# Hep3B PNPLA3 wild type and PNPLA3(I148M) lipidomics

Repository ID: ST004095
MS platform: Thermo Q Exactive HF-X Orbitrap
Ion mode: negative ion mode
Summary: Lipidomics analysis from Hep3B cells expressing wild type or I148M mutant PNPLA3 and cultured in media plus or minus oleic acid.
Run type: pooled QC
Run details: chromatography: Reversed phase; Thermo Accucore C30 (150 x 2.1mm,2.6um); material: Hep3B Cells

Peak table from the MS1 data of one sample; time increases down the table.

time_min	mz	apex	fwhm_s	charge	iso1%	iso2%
9.55	666.4923	5.6e4	8	-	-	-
9.56	733.5041	2.3e5	8	1	41	-
9.56	869.5192	1.2e5	6	-	-	-
9.58	875.5639	2.2e5	12	1	34	-
9.58	652.4561	9.7e4	13	1	51	-
9.58	778.4645	7.8e4	8	-	-	-
9.58	744.5201	4.4e4	8	-	-	-
9.58	730.5039	4.4e4	6	-	-	-
9.58	495.4783	4.0e4	9	-	-	-
9.59	910.5043	1.0e5	29	1	53	-
9.59	314.1122	5.7e4	27	-	-	-
9.59	239.1287	3.9e4	16	-	-	-
9.59	820.5703	3.9e4	12	-	-	-
9.60	1019.2224	7.2e4	9	1	102	90
9.62	892.5316	1.5e5	14	-	-	-
9.62	223.0280	8.4e4	6	-	-	-
9.62	269.2122	5.1e4	4	-	-	-
9.62	895.5356	4.1e4	7	-	-	-
9.62	224.8799	3.9e4	16	-	-	-
9.64	842.5165	3.2e5	29	1	51	-
9.64	951.2343	2.6e5	5	1	83	80
9.65	901.5056	8.2e4	4	-	-	-
9.65	871.5395	6.5e4	7	-	-	-
9.65	922.4839	6.2e4	4	-	-	-
9.65	825.5020	5.1e4	11	-	-	-
9.66	854.4952	1.3e5	8	1	74	-
9.66	715.5117	1.2e5	24	-	-	-
9.66	203.0596	7.9e4	5	-	-	-
9.68	793.5035	2.5e5	6	1	56	-
9.68	993.4936	1.9e5	6	1	53	-
9.68	827.5546	1.7e5	12	-	-	-
9.68	780.5190	1.3e5	9	1	54	-
9.68	1339.7345	1.2e5	8	1	60	-
9.68	1225.7424	1.1e5	12	1	77	-
9.68	1061.4798	8.7e4	5	-	-	-
9.68	783.5011	4.9e4	14	-	-	-
9.69	573.4162	1.8e5	8	-	-	-
9.69	244.9852	1.5e5	78	-	-	-
9.69	829.5930	9.9e4	16	-	-	-
9.69	859.5944	6.7e4	4	-	-	-
9.69	214.3801	4.9e4	4	-	-	-
9.71	987.4764	1.2e5	4	-	-	-
9.71	1588.0518	8.9e4	5	-	-	-
9.73	804.4803	2.8e5	9	1	41	-
9.73	777.5390	2.5e5	24	-	-	-
9.73	765.5760	9.3e4	12	-	-	-
9.73	242.1760	8.8e4	17	-	-	-
9.73	872.4672	8.5e4	10	-	-	-
9.73	737.5767	6.6e4	18	-	-	-
9.73	302.8287	6.5e4	8	-	-	-
9.73	474.2859	6.2e4	16	-	-	-
9.73	285.2072	5.2e4	25	-	-	-
9.74	681.6156	1.2e5	12	-	-	-
9.74	210.8836	8.7e4	12	-	-	-
9.74	904.4870	8.2e4	20	-	-	-
9.74	812.5449	7.6e4	19	-	-	-
9.74	233.9302	5.7e4	30	-	-	-
9.74	243.1600	5.0e4	29	-	-	-
9.74	462.3224	4.9e4	21	-	-	-
9.75	1573.0878	1.2e5	7	-	-	-
9.77	900.5764	1.9e5	17	1	77	29
9.77	794.5565	8.9e4	12	-	-	-
9.77	764.6068	7.9e4	18	-	-	-
9.77	302.8323	6.0e4	10	-	-	-
9.79	859.5871	2.1e5	9	1	47	-
9.79	220.8771	6.7e4	19	-	-	-
9.79	1021.5146	6.1e4	7	-	-	-
9.79	831.6470	5.3e4	31	-	-	-
9.80	742.6319	2.0e5	20	-	-	-
9.80	214.1345	1.5e5	130	-	-	-
9.80	727.6002	1.0e5	21	1	54	-
9.80	967.4963	9.5e4	6	1	97	-
9.80	901.5056	7.5e4	10	-	-	-
9.81	1768.0758	3.0e5	6	1	117	77
9.81	299.9189	2.6e5	49	-	-	-
9.81	891.2341	1.7e5	6	-	-	-
9.81	875.9335	1.5e5	6	-	-	-
9.81	1613.0627	1.2e5	8	1	125	-
9.81	1081.4788	1.1e5	8	-	-	-
9.81	1790.0536	1.1e5	4	1	103	-
9.81	1572.0832	1.1e5	7	-	-	-
9.81	727.6483	1.0e5	15	-	-	-
9.81	220.8835	8.7e4	10	-	-	-
9.81	482.3357	7.6e4	18	-	-	-
9.81	220.8894	7.2e4	9	-	-	-
9.81	221.1346	7.0e4	5	-	-	-
9.81	221.1400	6.6e4	7	-	-	-
9.81	675.5354	5.6e4	11	-	-	-
9.83	1019.5090	3.5e5	9	1	47	-
9.83	1013.4926	2.3e5	7	1	66	-
9.83	1087.4951	1.4e5	7	1	63	-
9.83	241.9960	9.3e4	40	-	-	-
9.83	846.5290	7.3e4	10	1	80	-
9.83	736.5889	6.4e4	10	-	-	-
9.83	212.8812	5.8e4	14	-	-	-
9.83	1640.0839	5.3e4	3	-	-	-
9.83	295.2278	5.1e4	29	-	-	-
9.83	333.0949	4.8e4	10	-	-	-
9.83	707.4664	4.6e4	12	-	-	-
9.84	744.5956	8.3e4	16	-	-	-
9.84	326.1874	5.2e4	13	-	-	-
9.84	228.9055	5.1e4	12	-	-	-
9.84	748.6176	5.1e4	13	-	-	-
9.84	221.8784	4.9e4	13	-	-	-
9.84	203.0597	4.4e4	10	-	-	-
9.84	214.4338	4.4e4	6	-	-	-
9.84	230.9858	4.2e4	12	-	-	-
9.86	215.1286	6.4e4	21	-	-	-
9.86	1155.4824	5.8e4	7	-	-	-
9.86	751.5227	5.7e4	10	-	-	-
9.87	922.6106	1.3e5	11	1	61	-
9.89	754.4638	1.4e5	8	1	55	-
9.89	850.4850	7.5e4	7	-	-	-
9.89	756.5182	6.7e4	5	-	-	-
9.89	232.9863	5.9e4	13	-	-	-
9.90	804.4781	2.6e5	7	1	44	-
9.90	664.4773	1.1e5	8	-	-	-
9.90	787.4743	9.3e4	9	1	42	-
9.90	822.4528	8.3e4	7	-	-	-
9.90	250.9643	4.9e4	10	-	-	-
9.90	911.5092	4.7e4	9	-	-	-
9.92	718.4825	2.3e5	8	-	-	-
9.92	872.4677	8.4e4	6	-	-	-
9.92	866.4513	6.8e4	5	-	-	-
9.92	1297.7633	6.6e4	8	-	-	-
9.92	816.5035	6.0e4	17	-	-	-
9.92	242.9943	5.3e4	12	-	-	-
9.92	720.5267	4.4e4	9	-	-	-
9.95	763.5619	2.2e5	8	1	47	-
9.95	384.9352	5.7e4	8	-	-	-
9.96	249.9636	1.9e5	14	-	-	-
9.96	868.5315	1.5e5	19	-	-	-
9.96	780.4809	1.2e5	13	-	-	-
9.96	740.5239	1.1e5	17	1	41	-
9.96	848.4675	5.7e4	8	-	-	-
9.96	1298.7656	5.1e4	7	-	-	-
9.96	409.3112	4.8e4	8	-	-	-
9.96	271.2281	4.6e4	7	-	-	-
9.98	731.5513	8.6e4	9	-	-	-
9.98	676.4928	7.6e4	11	-	-	-
9.99	749.4908	1.8e5	5	-	-	-
9.99	898.4833	8.4e4	6	-	-	-
9.99	619.4665	6.3e4	13	-	-	-
9.99	595.3249	4.6e4	8	-	-	-
10.01	876.5012	7.9e4	8	-	-	-
10.01	383.3530	5.8e4	35	-	-	-
10.01	264.9343	4.3e4	10	-	-	-
10.01	927.5235	4.2e4	5	-	-	-
10.02	862.5605	2.5e5	13	1	69	-
10.02	730.5485	1.9e5	10	-	-	-
10.02	785.5370	1.6e5	10	-	-	-
10.02	529.3897	1.1e5	7	-	-	-
10.02	1588.0572	5.9e4	5	1	112	-
10.02	356.1441	5.2e4	6	-	-	-
10.04	759.5619	2.6e5	11	1	49	-
10.04	830.4945	2.1e5	10	-	-	-
10.04	761.5078	7.5e4	8	-	-	-
10.04	749.6022	6.3e4	20	-	-	-
10.05	954.5023	1.9e5	12	1	63	-
10.05	825.6392	1.1e5	8	-	-	-
10.05	744.4969	7.0e4	4	-	-	-
10.05	908.5058	5.8e4	10	-	-	-
10.05	206.3873	5.1e4	7	-	-	-
10.05	877.5760	4.7e4	6	-	-	-
10.05	206.3921	4.1e4	6	-	-	-
10.05	813.4927	4.0e4	12	-	-	-
10.07	817.6911	1.1e5	11	-	-	-
10.07	1028.5075	1.1e5	11	-	-	-
10.07	845.5201	1.0e5	6	-	-	-
10.07	824.9991	9.7e4	9	-	-	-
10.07	206.1414	8.9e4	12	-	-	-
10.07	818.6796	5.8e4	6	-	-	-
10.07	581.1376	5.5e4	10	-	-	-
10.07	681.6145	4.5e4	12	-	-	-
10.08	835.5317	3.4e5	11	-	-	-
10.08	960.5195	3.1e5	10	1	44	-
10.08	1604.0899	1.9e5	9	1	93	65
10.08	1848.2113	1.0e5	7	1	121	79
10.08	1022.4895	9.4e4	12	1	53	-
10.08	926.5909	7.4e4	15	-	-	-
10.08	1109.6952	6.2e4	10	-	-	-
10.10	1136.6549	2.4e5	10	1	61	-
10.10	824.6362	2.2e5	13	-	-	-
10.11	206.1358	8.3e4	14	-	-	-
10.11	724.4940	7.3e4	10	-	-	-
10.11	703.5117	6.1e4	4	-	-	-
10.11	297.2435	5.7e4	17	-	-	-
10.11	1554.0699	5.4e4	13	-	-	-
10.13	824.1102	1.2e5	6	-	-	-
10.14	894.5394	1.7e5	16	-	-	-
10.14	1630.1018	1.2e5	4	1	62	-
10.14	1580.0870	5.8e4	5	1	98	-
10.14	878.5751	5.1e4	12	-	-	-
10.16	895.5340	3.4e5	5	1	44	-
10.17	871.5340	2.6e5	8	1	60	-
10.17	1544.0641	7.6e4	5	-	-	-
10.17	736.8442	5.1e4	3	-	-	-
10.19	872.4671	1.9e5	8	1	48	-
10.19	1516.0364	1.7e5	9	1	114	58
10.19	1473.9872	1.4e5	4	1	90	-
